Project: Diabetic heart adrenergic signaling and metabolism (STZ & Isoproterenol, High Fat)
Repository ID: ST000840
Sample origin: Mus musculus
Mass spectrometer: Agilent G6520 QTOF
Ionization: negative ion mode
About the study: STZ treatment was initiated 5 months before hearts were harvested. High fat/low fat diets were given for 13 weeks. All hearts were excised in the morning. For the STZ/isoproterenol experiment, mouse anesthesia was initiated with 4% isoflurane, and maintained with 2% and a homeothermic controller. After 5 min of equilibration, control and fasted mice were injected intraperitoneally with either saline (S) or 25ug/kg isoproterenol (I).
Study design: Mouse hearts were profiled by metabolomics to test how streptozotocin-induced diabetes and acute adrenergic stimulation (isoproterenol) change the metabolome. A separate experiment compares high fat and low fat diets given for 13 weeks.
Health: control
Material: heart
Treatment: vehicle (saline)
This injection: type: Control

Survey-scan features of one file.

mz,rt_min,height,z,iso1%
134.889,30.27,1.0e3,-,-
670.517,30.29,9.1e2,-,-
769.504,30.30,1.2e3,-,-
422.220,30.30,9.8e2,-,-
407.147,30.32,9.4e2,-,-
805.487,30.32,8.6e2,-,-
875.545,30.34,1.2e3,1,68
285.091,30.34,1.0e3,-,-
850.531,30.34,9.3e2,-,-
247.043,30.35,1.0e3,-,-
846.510,30.37,1.4e3,-,-
995.989,30.39,1.4e3,-,-
257.918,30.42,1.1e3,-,-
146.024,30.42,1.1e3,-,-
177.037,30.42,8.4e2,-,-
745.493,30.44,9.1e2,-,-
938.979,30.45,1.1e3,-,-
642.544,30.47,9.0e2,-,-
282.244,30.49,1.1e3,-,-
817.577,30.50,8.7e2,-,-
177.034,30.50,8.4e2,-,-
801.457,30.50,8.2e2,-,-
241.211,30.50,7.9e2,-,-
914.563,30.52,1.2e3,1,38
778.539,30.52,1.0e3,-,-
391.277,30.52,8.3e2,-,-
913.559,30.57,1.8e3,-,-
247.040,30.57,1.2e3,-,-
257.919,30.57,9.1e2,-,-
280.229,30.59,1.4e3,-,-
802.530,30.59,1.1e3,-,-
253.209,30.59,9.5e2,-,-
600.218,30.60,1.1e3,-,-
637.193,30.62,1.0e3,-,-
838.533,30.64,1.2e3,-,-
657.563,30.67,9.3e2,-,-
670.525,30.67,8.4e2,-,-
232.917,30.69,1.4e3,-,-
847.535,30.69,1.1e3,-,-
658.557,30.69,8.1e2,-,-
780.490,30.70,9.6e2,-,-
519.099,30.72,1.3e3,-,-
177.035,30.72,8.9e2,-,-
777.537,30.74,8.0e2,-,-
759.543,30.75,9.6e2,-,-
316.873,30.75,7.9e2,-,-
263.000,30.79,8.8e2,-,-
817.574,30.79,8.0e2,-,-
766.517,30.80,1.0e3,-,-
391.276,30.80,8.1e2,-,-
804.486,30.80,8.1e2,-,-
257.915,30.82,1.2e3,-,-
593.354,30.82,1.1e3,-,-
593.361,30.85,9.6e2,-,-
751.525,30.87,1.2e3,-,-
793.553,30.89,2.2e3,-,-
805.472,30.92,9.8e2,-,-
991.930,30.92,8.8e2,-,-
275.097,30.94,8.5e2,-,-
635.189,30.95,1.4e3,-,-
814.524,30.97,1.8e3,1,44
259.914,30.97,8.7e2,-,-
285.092,30.98,1.0e3,-,-
331.259,31.00,1.7e3,-,-
848.541,31.02,1.1e3,1,57
208.067,31.03,8.4e2,-,-
233.038,31.03,7.8e2,-,-
620.583,31.07,8.7e2,-,-
232.995,31.10,8.1e2,-,-
776.535,31.13,1.8e3,-,-
673.466,31.15,3.2e3,1,56
809.548,31.17,9.4e2,-,-
330.910,31.17,7.9e2,-,-
422.220,31.18,7.8e2,-,-
808.556,31.20,1.1e3,-,-
592.851,31.22,1.1e3,-,-
755.474,31.23,8.4e2,-,-
819.574,31.25,3.5e3,-,-
257.918,31.25,1.0e3,-,-
768.513,31.27,3.6e3,-,-
728.512,31.27,1.1e3,-,-
751.520,31.28,1.2e3,-,-
805.464,31.28,1.2e3,-,-
702.490,31.28,9.6e2,-,-
777.507,31.28,9.0e2,-,-
733.515,31.28,9.0e2,-,-
863.544,31.33,2.6e3,-,-
769.509,31.37,2.0e3,-,-
289.049,31.37,1.1e3,-,-
1112.955,31.37,1.1e3,-,-
777.521,31.37,9.6e2,-,-
329.242,31.38,9.6e2,-,-
706.464,31.42,7.8e2,-,-
732.511,31.43,1.8e3,-,-
407.148,31.43,1.2e3,-,-
658.561,31.43,9.4e2,-,-
771.507,31.43,8.9e2,-,-
796.531,31.47,3.7e3,1,45
702.497,31.47,8.5e2,-,-
211.074,31.48,1.6e3,-,-
600.221,31.48,1.4e3,-,-
744.537,31.48,1.4e3,-,-
682.571,31.48,9.0e2,-,-
233.040,31.50,8.0e2,-,-
289.052,31.52,1.1e3,-,-
745.502,31.52,8.0e2,-,-
675.469,31.52,7.8e2,-,-
695.447,31.53,1.0e3,-,-
232.993,31.53,8.2e2,-,-
257.920,31.55,8.2e2,-,-
777.522,31.58,1.0e3,-,-
642.545,31.58,8.9e2,-,-
759.553,31.60,1.5e3,-,-
592.847,31.60,8.5e2,-,-
275.099,31.63,9.1e2,-,-
786.494,31.63,8.4e2,-,-
769.514,31.65,1.6e3,-,-
805.455,31.65,1.1e3,-,-
1024.341,31.66,1.2e3,-,-
479.165,31.66,8.8e2,-,-
1026.337,31.66,8.3e2,-,-
832.531,31.66,8.0e2,-,-
837.526,31.70,1.0e3,-,-
303.225,31.70,8.9e2,-,-
1023.337,31.71,1.5e3,-,-
755.465,31.71,9.4e2,-,-
745.515,31.71,8.4e2,-,-
327.225,31.73,1.8e3,1,30
593.351,31.73,1.0e3,-,-
519.099,31.73,1.0e3,-,-
674.473,31.75,1.4e3,-,-
329.244,31.75,1.1e3,1,26
233.037,31.75,1.0e3,-,-
805.464,31.76,1.5e3,-,-
1025.339,31.80,1.3e3,-,-
733.502,31.80,8.2e2,-,-
771.514,31.81,7.8e2,-,-
777.512,31.88,1.4e3,-,-
257.918,31.88,9.8e2,-,-
831.476,31.91,8.9e2,-,-
406.149,31.93,2.5e3,-,-
766.513,31.93,2.0e3,-,-
657.560,31.93,1.1e3,-,-
670.564,31.93,9.6e2,-,-
938.986,31.93,8.5e2,-,-
758.551,32.00,3.0e3,-,-
873.571,32.00,8.1e2,-,-
755.465,32.03,9.3e2,-,-
658.557,32.03,8.5e2,-,-
247.041,32.03,8.5e2,-,-
285.091,32.05,1.2e3,1,31
890.551,32.05,8.2e2,-,-
700.490,32.06,2.2e3,-,-
830.475,32.06,1.4e3,-,-
751.519,32.06,1.1e3,-,-
177.038,32.08,9.1e2,-,-
959.953,32.10,1.4e3,-,-
838.541,32.11,2.5e3,-,-
657.562,32.13,8.5e2,-,-
658.548,32.13,7.8e2,-,-
732.507,32.16,1.2e3,-,-
247.041,32.16,1.1e3,-,-
592.554,32.21,2.9e3,-,-
198.949,32.21,1.0e3,-,-
680.558,32.21,9.7e2,1,50
329.244,32.24,1.4e3,-,-
658.554,32.24,9.7e2,-,-
284.260,32.24,9.1e2,-,-
724.486,32.26,8.1e2,-,-
232.995,32.28,8.0e2,-,-
762.494,32.28,7.8e2,-,-
253.211,32.29,1.5e3,-,-
674.468,32.29,1.1e3,-,-
885.531,32.31,2.3e3,1,65
759.551,32.33,1.3e3,-,-
889.561,32.33,9.0e2,-,-
657.560,32.33,9.0e2,-,-
716.498,32.34,1.3e3,-,-
233.039,32.36,9.3e2,-,-
232.917,32.38,9.3e2,-,-
303.226,32.38,8.7e2,-,-
913.559,32.43,7.7e2,-,-
840.552,32.46,2.0e3,-,-
755.476,32.46,1.2e3,1,48
680.567,32.46,9.0e2,-,-
620.583,32.48,9.3e2,-,-
898.585,32.48,8.8e2,-,-
593.558,32.49,1.4e3,-,-
701.484,32.49,1.4e3,-,-
779.538,32.53,9.0e2,-,-
479.163,32.53,8.9e2,-,-
741.510,32.54,3.9e3,1,30
728.514,32.54,9.7e2,-,-
728.522,32.56,8.3e2,-,-
878.563,32.56,7.8e2,-,-
779.525,32.58,9.4e2,-,-
809.563,32.59,1.2e3,-,-
632.574,32.59,7.8e2,-,-
839.544,32.63,1.2e3,-,-
742.515,32.64,1.3e3,-,-
